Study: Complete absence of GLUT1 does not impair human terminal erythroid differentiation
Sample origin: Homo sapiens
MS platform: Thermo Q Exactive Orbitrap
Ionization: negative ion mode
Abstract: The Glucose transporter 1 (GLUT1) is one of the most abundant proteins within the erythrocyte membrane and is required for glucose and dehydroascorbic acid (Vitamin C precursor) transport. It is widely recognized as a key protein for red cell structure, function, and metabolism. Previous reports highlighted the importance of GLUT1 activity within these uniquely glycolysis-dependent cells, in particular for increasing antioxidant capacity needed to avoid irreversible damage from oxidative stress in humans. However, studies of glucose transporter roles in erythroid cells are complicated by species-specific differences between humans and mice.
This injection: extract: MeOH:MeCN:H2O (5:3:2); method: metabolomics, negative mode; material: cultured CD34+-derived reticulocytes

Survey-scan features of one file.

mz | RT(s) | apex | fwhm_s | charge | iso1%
912.4580 | 170 | 1.3e4 | 4 | - | -
684.6064 | 170 | 1.0e4 | 4 | - | -
240.0635 | 170 | 1.0e4 | 7 | - | -
778.5747 | 170 | 1.0e4 | 4 | - | -
765.5072 | 170 | 9.4e3 | 5 | - | -
421.2263 | 170 | 8.6e3 | 6 | - | -
381.2594 | 170 | 8.2e3 | 4 | - | -
798.5586 | 170 | 8.1e3 | 3 | - | -
118.0030 | 170 | 6.4e3 | 2 | - | -
197.0133 | 170 | 8.7e3 | 6 | - | -
179.9878 | 170 | 7.8e3 | 4 | - | -
888.4693 | 171 | 2.0e4 | 6 | - | -
844.4790 | 171 | 1.6e4 | 5 | - | -
552.2020 | 171 | 1.5e4 | 4 | - | -
288.0721 | 171 | 1.2e4 | 5 | - | -
731.4359 | 171 | 1.2e4 | 5 | - | -
707.5755 | 171 | 1.2e4 | 4 | - | -
337.2052 | 171 | 1.1e4 | 7 | - | -
79.9557 | 171 | 1.0e4 | 7 | - | -
667.3137 | 171 | 9.6e3 | 4 | - | -
649.3030 | 171 | 9.4e3 | 5 | - | -
749.5880 | 171 | 9.0e3 | 3 | - | -
299.1489 | 171 | 8.6e3 | 5 | - | -
780.5674 | 171 | 8.4e3 | 3 | - | -
702.5429 | 171 | 8.2e3 | 5 | - | -
214.8585 | 171 | 6.0e4 | 4 | - | -
118.9312 | 171 | 5.8e4 | 29 | - | -
293.1792 | 171 | 4.2e4 | 50 | - | -
180.0324 | 171 | 4.2e4 | 10 | - | -
120.8951 | 171 | 4.1e4 | 4 | - | -
397.2540 | 171 | 3.6e4 | 7 | - | -
529.2791 | 171 | 3.4e4 | 6 | 1 | 43
129.0906 | 171 | 2.9e4 | 29 | - | -
192.9104 | 171 | 2.8e4 | 2 | - | -
218.8515 | 171 | 2.7e4 | 4 | - | -
911.4560 | 171 | 2.5e4 | 7 | - | -
151.8884 | 171 | 2.3e4 | 6 | - | -
755.5260 | 171 | 2.2e4 | 5 | - | -
199.0061 | 171 | 2.0e4 | 5 | - | -
847.4418 | 171 | 2.0e4 | 4 | - | -
586.1994 | 171 | 1.9e4 | 5 | - | -
513.3566 | 171 | 1.8e4 | 10 | - | -
571.3255 | 171 | 1.8e4 | 4 | 1 | 43
131.9887 | 171 | 1.7e4 | 25 | - | -
238.9122 | 171 | 1.6e4 | 8 | - | -
399.2506 | 171 | 1.6e4 | 6 | - | -
822.6489 | 171 | 1.6e4 | 6 | - | -
196.9020 | 171 | 1.5e4 | 3 | - | -
665.3161 | 171 | 1.4e4 | 7 | - | -
261.0251 | 171 | 1.3e4 | 5 | - | -
654.4607 | 171 | 1.2e4 | 7 | - | -
471.2732 | 171 | 1.2e4 | 5 | - | -
216.0124 | 171 | 1.1e4 | 4 | - | -
141.9223 | 171 | 9.9e3 | 10 | - | -
585.3597 | 171 | 9.7e3 | 4 | - | -
383.1892 | 171 | 8.9e3 | 4 | - | -
701.5392 | 171 | 8.5e3 | 10 | - | -
273.1340 | 171 | 8.1e3 | 3 | - | -
139.9975 | 171 | 7.0e3 | 5 | - | -
102.0180 | 171 | 6.8e3 | 3 | - | -
119.9313 | 171 | 6.0e3 | 3 | - | -
88.0387 | 171 | 5.7e3 | 3 | - | -
441.2627 | 172 | 4.2e4 | 10 | 1 | 30
309.1738 | 172 | 2.6e4 | 10 | - | -
248.9727 | 172 | 2.3e4 | 32 | - | -
236.0956 | 172 | 1.8e4 | 5 | - | -
234.8193 | 172 | 1.7e4 | 6 | - | -
133.9902 | 172 | 1.6e4 | 8 | - | -
605.3975 | 172 | 1.3e4 | 2 | - | -
199.8500 | 172 | 1.2e4 | 4 | - | -
651.2871 | 172 | 1.1e4 | 5 | - | -
97.9297 | 172 | 7.7e3 | 5 | - | -
529.1380 | 172 | 4.4e4 | 2 | 1 | 38
741.4977 | 172 | 3.4e4 | 7 | 1 | 64
242.1757 | 172 | 2.8e4 | 3 | - | -
110.9984 | 172 | 2.4e4 | 21 | - | -
515.2810 | 172 | 1.8e4 | 8 | - | -
192.9255 | 172 | 1.7e4 | 7 | - | -
98.0231 | 172 | 1.7e4 | 4 | - | -
146.9645 | 172 | 1.4e4 | 28 | - | -
176.8940 | 172 | 1.0e4 | 4 | - | -
152.0009 | 172 | 9.4e3 | 10 | - | -
150.0005 | 172 | 9.0e3 | 2 | - | -
97.0642 | 172 | 8.2e3 | 2 | - | -
185.1536 | 172 | 8.2e3 | 2 | - | -
173.1171 | 172 | 8.0e3 | 4 | - | -
211.1331 | 173 | 7.5e3 | 5 | - | -
475.3811 | 173 | 1.1e4 | 2 | - | -
122.0313 | 173 | 1.0e4 | 33 | - | -
427.2182 | 173 | 3.9e4 | 6 | - | -
145.0855 | 173 | 7.6e3 | 3 | - | -
431.2165 | 174 | 2.2e4 | 4 | - | -
156.0653 | 174 | 1.3e4 | 10 | - | -
157.0493 | 174 | 1.2e4 | 5 | - | -
231.0870 | 174 | 8.3e3 | 5 | - | -
135.0490 | 174 | 7.6e3 | 7 | - | -
337.2359 | 174 | 4.4e4 | 3 | - | -
353.1633 | 174 | 4.0e4 | 2 | - | -
315.1887 | 174 | 1.8e4 | 3 | - | -
790.5959 | 174 | 1.6e4 | 7 | - | -
155.1066 | 174 | 1.1e4 | 2 | - | -
101.9321 | 174 | 1.0e4 | 9 | - | -
139.0134 | 174 | 8.8e3 | 7 | - | -
313.1914 | 174 | 4.1e4 | 3 | - | -
561.4369 | 174 | 2.6e4 | 3 | 1 | 39
495.3172 | 174 | 2.5e4 | 2 | - | -
126.9343 | 174 | 1.4e4 | 4 | - | -
789.5863 | 174 | 1.3e4 | 2 | - | -
136.9631 | 174 | 1.1e4 | 6 | - | -
330.2909 | 174 | 9.8e3 | 6 | - | -
533.4534 | 175 | 4.4e4 | 2 | 1 | 33
897.8119 | 175 | 4.3e4 | 2 | 1 | 77
329.1656 | 175 | 1.4e4 | 2 | - | -
243.1596 | 175 | 1.1e4 | 11 | - | -
474.2215 | 175 | 9.3e3 | 9 | - | -
164.0341 | 175 | 7.7e3 | 4 | - | -
723.9796 | 175 | 5.0e4 | 5 | - | -
705.4790 | 175 | 2.6e4 | 3 | - | -
672.9554 | 175 | 2.2e4 | 3 | - | -
696.4546 | 175 | 2.0e4 | 4 | - | -
785.5062 | 175 | 2.0e4 | 3 | - | -
582.3790 | 175 | 1.5e4 | 4 | - | -
421.1480 | 175 | 1.4e4 | 3 | - | -
199.1330 | 175 | 1.3e4 | 5 | - | -
327.1800 | 175 | 1.2e4 | 16 | - | -
273.1343 | 175 | 1.1e4 | 3 | - | -
83.9292 | 175 | 9.6e3 | 14 | - | -
417.3403 | 175 | 6.1e4 | 5 | 1 | 30
478.2932 | 175 | 2.1e4 | 11 | - | -
613.5591 | 175 | 1.9e4 | 4 | 1 | 59
704.9721 | 175 | 1.5e4 | 2 | - | -
197.0133 | 175 | 1.3e4 | 2 | - | -
760.5128 | 175 | 1.1e4 | 3 | - | -
736.4915 | 175 | 1.0e4 | 7 | - | -
596.3908 | 175 | 9.9e3 | 10 | - | -
725.9926 | 176 | 2.2e4 | 4 | - | -
201.0759 | 176 | 1.1e4 | 23 | - | -
168.9981 | 176 | 6.6e3 | 4 | - | -
683.9488 | 176 | 1.2e4 | 3 | - | -
611.3285 | 176 | 1.1e4 | 33 | - | -
327.2537 | 177 | 1.1e4 | 2 | - | -
806.5834 | 177 | 8.6e3 | 9 | - | -
158.0809 | 177 | 7.8e3 | 4 | - | -
97.0642 | 177 | 7.3e3 | 4 | - | -
377.2362 | 177 | 1.1e4 | 2 | - | -
135.0436 | 177 | 1.0e4 | 5 | - | -
702.5438 | 177 | 9.1e3 | 5 | - | -
79.9557 | 177 | 5.9e3 | 2 | - | -
447.3322 | 178 | 1.8e4 | 3 | - | -
155.0701 | 178 | 7.3e3 | 2 | - | -
378.3037 | 178 | 6.7e3 | 2 | - | -
437.3034 | 178 | 1.8e4 | 2 | - | -
423.0736 | 178 | 9.8e3 | 36 | - | -
831.5933 | 178 | 9.1e3 | 14 | - | -
221.0810 | 178 | 7.1e3 | 8 | - | -
595.3886 | 179 | 4.0e4 | 5 | 2 | 55
578.3456 | 179 | 1.3e4 | 4 | - | -
250.1443 | 179 | 1.2e4 | 33 | - | -
746.5614 | 179 | 9.6e3 | 6 | - | -
241.1439 | 179 | 6.4e3 | 3 | - | -
152.0340 | 179 | 5.7e3 | 3 | - | -
162.9318 | 179 | 5.6e3 | 4 | - | -
793.5343 | 179 | 3.1e4 | 8 | - | -
686.9692 | 179 | 2.9e4 | 2 | - | -
692.4712 | 179 | 2.6e4 | 6 | - | -
118.0143 | 179 | 1.9e4 | 41 | - | -
146.9646 | 179 | 1.6e4 | 8 | - | -
559.3451 | 179 | 1.5e4 | 2 | - | -
288.0721 | 179 | 1.4e4 | 5 | - | -
582.8807 | 179 | 1.4e4 | 12 | - | -
115.0022 | 179 | 1.1e4 | 6 | - | -
313.1644 | 179 | 9.4e3 | 5 | - | -
507.1207 | 179 | 8.7e3 | 15 | - | -
144.0441 | 179 | 8.1e3 | 25 | - | -
112.0137 | 179 | 8.1e3 | 3 | - | -
73.0278 | 179 | 8.0e3 | 4 | - | -
145.0856 | 179 | 7.4e3 | 6 | - | -
832.6059 | 180 | 1.9e4 | 25 | 1 | 51
367.3577 | 180 | 1.8e4 | 6 | - | -
718.4861 | 180 | 1.7e4 | 8 | - | -
195.0441 | 180 | 1.5e4 | 8 | - | -
787.5328 | 180 | 1.2e4 | 6 | - | -
704.4697 | 180 | 1.2e4 | 5 | - | -
392.3192 | 180 | 1.1e4 | 6 | - | -
799.5503 | 180 | 1.1e4 | 5 | - | -
149.9931 | 180 | 1.0e4 | 42 | - | -
673.4818 | 180 | 1.0e4 | 4 | - | -
655.4575 | 180 | 9.3e3 | 3 | - | -
238.9122 | 180 | 8.8e3 | 8 | - | -
131.0335 | 180 | 8.7e3 | 16 | - | -
241.1076 | 180 | 8.7e3 | 8 | - | -
715.6098 | 180 | 8.3e3 | 3 | - | -
534.3196 | 180 | 8.2e3 | 2 | - | -
726.5440 | 180 | 8.2e3 | 3 | - | -
99.0071 | 180 | 8.0e3 | 5 | - | -
216.0541 | 180 | 7.1e3 | 5 | - | -
647.3052 | 180 | 6.3e3 | 2 | - | -
307.2640 | 180 | 3.6e4 | 4 | - | -
267.2327 | 180 | 2.1e4 | 3 | - | -
643.5762 | 180 | 1.0e4 | 6 | - | -
